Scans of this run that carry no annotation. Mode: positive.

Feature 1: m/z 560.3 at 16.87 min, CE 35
Product m/z|RA
543.4|100.0
340.2|97.0
460.3|57.0
489.2|32.9
250.1|21.1
502.3|9.6
471.4|9.2
525.4|8.9
540.1|8.0
503.1|7.8
485.2|7.1
243.9|6.3
442.0|5.6
268.0|5.0
354.1|5.0
429.2|4.7
308.1|4.0

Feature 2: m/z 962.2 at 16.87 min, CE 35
Product m/z|RA
925.9|100.0
405.2|94.7
701.7|87.7
775.1|49.0
915.8|31.6
788.7|25.6

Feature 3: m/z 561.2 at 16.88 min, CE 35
Product m/z|RA
543.3|100.0
340.1|77.3
460.3|33.6
489.4|29.5
471.3|22.3
443.1|19.8
357.9|10.2
503.1|8.9
523.1|5.5
268.1|5.2
525.1|4.6
430.1|4.1
544.4|4.1
341.2|4.0

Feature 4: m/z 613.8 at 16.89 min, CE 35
Product m/z|RA
596.3|100.0
553.2|70.8
496.2|66.0
482.3|52.1
364.2|46.4
476.0|45.8
512.3|43.0
504.5|40.8
550.4|35.4
474.3|33.8
480.0|31.4
555.8|30.8
424.0|28.5
457.4|28.5
568.7|28.5
555.1|23.8
549.4|23.4
377.9|22.2
356.5|15.7
423.0|13.4
531.6|12.3
521.9|10.6
463.2|9.9
595.6|9.9

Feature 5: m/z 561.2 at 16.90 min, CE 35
Product m/z|RA
543.4|100.0
340.2|80.6
489.2|31.3
460.4|29.1
471.4|23.6
525.1|5.2
443.1|4.9

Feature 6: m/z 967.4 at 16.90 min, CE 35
Product m/z|RA
948.9|100.0
967.1|92.9
944.0|56.8
818.6|33.6
780.1|27.2
630.4|25.1
931.4|24.1
697.3|21.0

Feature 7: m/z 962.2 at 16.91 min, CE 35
Product m/z|RA
944.1|100.0
916.2|37.7
909.0|37.2
760.8|33.5
905.1|25.3
449.8|22.3
887.1|19.9
839.5|11.0
926.0|10.1
845.8|10.0

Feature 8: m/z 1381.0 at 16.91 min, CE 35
Product m/z|RA
824.8|100.0
1381.3|24.0
885.5|22.4
1217.4|9.8

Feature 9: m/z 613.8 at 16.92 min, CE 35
Product m/z|RA
482.2|100.0
550.5|93.0
261.0|82.9
467.3|81.9
555.2|68.3
426.1|64.1
417.2|51.4
495.0|51.4
461.1|45.9
176.2|19.3
546.0|18.5
577.9|18.3
463.9|17.5
388.4|17.4
575.6|15.6
513.1|12.3

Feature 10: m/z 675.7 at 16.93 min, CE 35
Product m/z|RA
638.9|100.0
631.3|67.6
618.3|56.7
658.4|27.1
507.3|21.3
510.4|16.1
558.3|14.9
610.3|13.7
616.2|11.8
352.7|10.6
617.1|8.4
640.0|8.3
557.3|7.5
516.3|6.6

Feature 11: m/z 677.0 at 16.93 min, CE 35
Product m/z|RA
641.2|100.0
659.6|99.8
589.1|59.2
559.2|54.4
354.2|40.1
509.1|38.6
446.9|33.2
506.2|31.0
572.2|24.9
466.8|21.4
492.4|15.9
428.7|15.3
253.8|14.6
561.2|14.2
545.3|12.0
599.0|11.8
616.1|6.6

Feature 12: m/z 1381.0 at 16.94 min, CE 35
Product m/z|RA
1341.1|100.0
410.0|25.7
897.3|17.2
435.4|14.6

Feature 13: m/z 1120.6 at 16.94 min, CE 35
Product m/z|RA
1073.9|100.0
773.1|85.4
1083.2|73.8
1077.0|35.7

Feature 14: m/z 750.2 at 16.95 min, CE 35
Product m/z|RA
692.1|100.0
714.3|79.9
474.4|49.1
632.3|48.5
616.2|28.8
750.0|26.9
598.4|23.1
706.4|23.1
731.7|23.1
672.9|22.9
621.5|20.1
726.8|15.6
618.0|14.5
334.0|14.1
400.3|12.5
271.1|12.3
540.0|11.8
634.0|11.8
697.9|11.1
669.0|11.1
471.9|11.0
574.6|10.3
580.2|8.0
618.9|8.0
604.1|6.5

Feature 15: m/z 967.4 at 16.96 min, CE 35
Product m/z|RA
895.8|100.0
892.4|73.2
930.9|16.8
480.4|15.6
894.4|10.7

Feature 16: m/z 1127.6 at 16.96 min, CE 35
Product m/z|RA
902.1|100.0

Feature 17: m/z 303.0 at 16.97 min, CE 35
Product m/z|RA
185.1|100.0
285.1|11.3
261.9|9.2
214.9|4.3

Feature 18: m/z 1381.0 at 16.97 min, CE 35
Product m/z|RA
435.5|100.0
1361.4|85.4
1322.7|49.3
388.4|45.1

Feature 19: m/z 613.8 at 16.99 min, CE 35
Product m/z|RA
568.1|100.0
578.2|77.4
467.2|54.5
596.4|50.7
567.3|36.9
466.3|34.1
498.4|33.6
555.4|27.5
494.1|26.6
577.4|23.6
439.1|22.8
556.4|22.1
370.4|21.4
595.4|20.9
575.8|19.4
508.4|18.7
363.9|18.4
396.5|17.1
553.1|15.6
448.4|15.4
496.3|15.0
457.2|14.2
541.7|13.8
495.2|13.5
425.3|12.6
497.1|10.4
468.2|10.4
345.0|10.3
568.7|10.3
372.3|10.3
527.3|8.2
464.2|8.1
560.3|7.3

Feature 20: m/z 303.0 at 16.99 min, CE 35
Product m/z|RA
185.0|100.0
285.0|9.6
261.9|8.4

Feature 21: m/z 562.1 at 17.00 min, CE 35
Product m/z|RA
543.2|100.0
340.3|63.2
544.4|20.2
460.3|20.0
471.3|13.4
489.3|11.7
358.2|10.7
341.2|8.0
461.3|4.3
244.1|4.3

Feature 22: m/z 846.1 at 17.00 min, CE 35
Product m/z|RA
685.4|100.0
656.8|83.9
748.3|22.3
714.0|19.1
719.8|15.2
728.0|14.0
642.4|13.1
333.3|13.1
810.2|11.0

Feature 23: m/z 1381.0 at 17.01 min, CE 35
Product m/z|RA
774.2|100.0

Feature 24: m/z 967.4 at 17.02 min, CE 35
Product m/z|RA
914.1|100.0
921.0|59.6
909.9|28.2
925.0|23.0
908.1|20.2
910.8|18.3
275.5|17.4
818.1|13.5
754.8|10.7
885.0|10.1
930.9|10.0

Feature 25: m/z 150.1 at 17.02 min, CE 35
Product m/z|RA
132.9|100.0
104.0|27.2

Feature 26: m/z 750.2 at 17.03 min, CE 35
Product m/z|RA
731.8|100.0
512.2|92.2
643.7|84.8
704.3|59.9
658.8|58.5
712.0|51.6
367.0|36.8
729.9|16.3

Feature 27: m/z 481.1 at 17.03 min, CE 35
Product m/z|RA
363.1|100.0
381.0|71.3
408.4|63.0
349.7|58.7
365.3|47.5
461.3|42.0
350.3|30.3
357.4|29.5
462.9|27.7
379.1|26.0
362.1|24.5
434.9|21.0
308.2|20.7
392.4|17.6
335.2|17.4
376.2|16.4
444.9|15.7
437.1|14.2
465.1|14.1
395.9|14.1
300.8|13.2
382.2|12.7
443.2|11.2
363.9|10.8
436.2|9.7
242.8|8.2
406.2|8.1

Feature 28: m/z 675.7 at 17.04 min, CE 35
Product m/z|RA
638.7|100.0
558.0|85.8
601.4|42.2
658.7|41.8
527.3|36.9
308.2|24.4
510.1|24.4
550.1|21.6
517.3|20.4
471.2|19.9
529.1|19.5
607.4|19.1
534.3|16.7
559.2|14.8
350.3|14.3
488.4|13.8
485.5|13.3
556.0|13.0
643.7|12.6
636.4|11.9
640.0|11.9
582.9|11.9
526.2|11.6
649.4|11.2
657.4|11.1
628.6|10.7
641.3|10.2
202.1|10.2
509.2|9.6
608.1|7.4
617.3|6.9
377.8|6.4
508.3|5.6
513.9|4.6
591.9|4.1

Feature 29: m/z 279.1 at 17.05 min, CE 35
Product m/z|RA
150.1|100.0
262.1|31.1
133.0|15.6
233.0|10.9
261.0|9.4
116.0|7.1
136.0|4.4

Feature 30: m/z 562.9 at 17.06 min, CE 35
Product m/z|RA
544.3|100.0
472.4|43.5
359.4|36.4
461.4|35.6
341.1|33.4
270.3|25.2
545.4|19.6
381.3|13.8
412.9|11.4
424.2|11.0
446.2|8.0
490.5|7.2
471.5|6.9
527.0|6.9
445.2|6.8
473.2|6.7
340.2|6.3
343.3|5.6
426.8|5.1
244.0|4.9
502.5|4.3

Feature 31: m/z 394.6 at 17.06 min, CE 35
Product m/z|RA
276.1|100.0
276.9|95.2
265.1|60.3
286.9|40.7
376.1|40.6
330.2|26.7
321.1|26.3
337.3|24.5
262.1|21.7
377.1|21.6
363.9|20.8
278.0|18.1
249.4|18.1
259.1|17.1
207.3|8.0
305.3|6.7
339.0|6.7
263.2|6.0
210.0|5.3

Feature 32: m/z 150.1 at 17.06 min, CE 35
Product m/z|RA
132.9|100.0
103.9|32.5

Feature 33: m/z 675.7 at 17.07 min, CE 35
Product m/z|RA
610.7|100.0
507.4|67.4
637.0|61.7
563.1|46.1
559.9|42.7
601.5|40.5
618.6|38.7
527.0|38.0
557.6|35.2
658.5|32.1
542.8|29.6
536.1|28.3
214.6|22.5
558.6|21.0
568.0|19.9
628.7|19.8
509.3|16.9
600.6|15.2
528.3|14.3
534.4|13.9
639.4|13.6
529.0|13.3
510.3|12.3
570.3|10.3
474.2|9.5

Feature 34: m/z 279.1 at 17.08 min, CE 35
Product m/z|RA
150.0|100.0
262.2|36.7
133.0|12.7
261.2|12.1
232.9|9.9
116.0|7.4
216.0|5.2
103.9|5.1
136.0|4.8

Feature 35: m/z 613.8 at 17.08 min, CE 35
Product m/z|RA
482.1|100.0
523.0|83.6
484.7|83.3
495.1|74.3
596.1|70.8
567.4|61.0
555.7|57.7
464.2|56.8
515.1|52.1
502.8|42.9
467.2|41.8
400.3|40.0
498.1|28.4
591.3|27.3
468.3|27.2
545.3|18.1
575.3|18.0
524.0|17.1
303.8|16.0
459.5|15.1
483.9|14.8
369.0|14.0
593.1|11.0
426.1|11.0
538.1|11.0
480.8|10.0
458.4|8.0

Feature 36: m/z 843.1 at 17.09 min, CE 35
Product m/z|RA
626.6|100.0
655.2|69.6
725.3|65.7
768.0|59.8
519.2|35.2
367.6|31.8

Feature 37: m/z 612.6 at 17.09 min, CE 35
Product m/z|RA
495.5|100.0
577.0|75.7
595.5|71.9
493.9|64.8
464.1|64.3
554.1|48.1
481.3|44.6
421.3|41.7
513.2|39.5
574.3|38.5
555.3|35.4
459.2|34.7
480.5|32.1
544.3|30.8
522.0|30.2
566.1|29.4
507.1|25.1
466.2|23.9
202.0|21.9
514.6|21.4
525.7|19.4
487.2|19.0
473.1|16.5
553.1|11.5
523.2|10.6
485.1|10.6
319.2|8.6

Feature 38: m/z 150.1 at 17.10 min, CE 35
Product m/z|RA
132.9|100.0
103.9|27.1

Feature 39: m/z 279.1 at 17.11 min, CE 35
Product m/z|RA
150.0|100.0
262.1|23.1
133.0|17.5
261.0|9.5
233.0|6.3
116.0|5.3
103.9|4.9

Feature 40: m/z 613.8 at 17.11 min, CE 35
Product m/z|RA
577.3|100.0
290.5|56.9
496.2|53.3
578.2|52.1
519.2|43.9
464.3|34.0
593.0|33.6
372.3|33.0
179.6|32.1
545.8|29.7
440.2|26.1
319.5|25.8
431.8|21.3
497.9|20.2
555.2|19.9
481.3|19.0
465.2|14.5
551.1|13.5
482.3|12.5
495.1|12.2

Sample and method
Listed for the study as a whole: food metagenome, blank sample
MS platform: LTQ-FT (Thermo Fisher Scientific)
Run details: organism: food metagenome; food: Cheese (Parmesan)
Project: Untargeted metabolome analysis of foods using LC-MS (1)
